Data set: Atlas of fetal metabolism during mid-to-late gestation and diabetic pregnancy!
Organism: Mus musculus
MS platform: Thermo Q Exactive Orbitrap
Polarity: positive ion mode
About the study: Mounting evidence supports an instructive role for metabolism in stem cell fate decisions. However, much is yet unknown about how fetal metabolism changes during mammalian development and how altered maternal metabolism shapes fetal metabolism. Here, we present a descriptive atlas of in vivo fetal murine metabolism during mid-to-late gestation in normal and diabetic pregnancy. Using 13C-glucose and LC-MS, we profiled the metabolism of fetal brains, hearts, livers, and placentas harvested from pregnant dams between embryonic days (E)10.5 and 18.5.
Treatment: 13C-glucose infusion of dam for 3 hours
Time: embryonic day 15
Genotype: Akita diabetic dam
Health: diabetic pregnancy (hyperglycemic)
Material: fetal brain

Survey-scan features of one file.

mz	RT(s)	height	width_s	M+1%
590.3571	82	1.6e6	9	-
518.3360	82	7.2e5	12	-
504.3209	85	5.8e7	14	32
654.3281	85	1.4e7	14	37
487.2938	85	1.6e6	14	32
836.5392	85	1.6e6	12	49
904.5850	85	1.1e6	14	52
902.5724	85	7.9e5	20	45
884.5379	85	6.0e5	14	60
812.5406	85	4.6e5	20	-
672.3387	85	4.5e5	12	-
792.5484	85	4.5e5	23	-
740.5180	85	4.2e5	32	-
876.5542	85	3.6e5	12	-
389.5859	85	3.2e5	20	-
801.5482	85	3.1e5	12	-
72.8140	85	2.9e5	11	-
834.5244	85	2.5e5	12	-
782.5646	88	1.7e7	26	48
808.5799	88	8.4e6	20	48
806.5646	88	6.9e6	20	55
810.5952	88	5.9e6	26	46
768.5642	88	4.2e6	20	49
832.5799	88	2.5e6	20	48
834.5952	88	2.0e6	23	57
804.5490	88	1.9e6	20	42
754.5338	88	1.8e6	26	46
638.3337	88	1.5e6	20	38
485.2869	88	1.2e6	23	34
637.3009	88	9.9e5	14	38
764.5173	88	9.5e5	20	40
748.5226	88	8.9e5	23	47
86.9510	88	8.8e5	23	-
794.6003	88	7.1e5	17	52
830.5646	88	7.1e5	17	54
680.4764	88	6.0e5	17	45
774.5371	88	5.4e5	17	43
790.5325	88	5.3e5	26	-
750.5366	88	5.2e5	17	46
724.5234	88	5.1e5	23	-
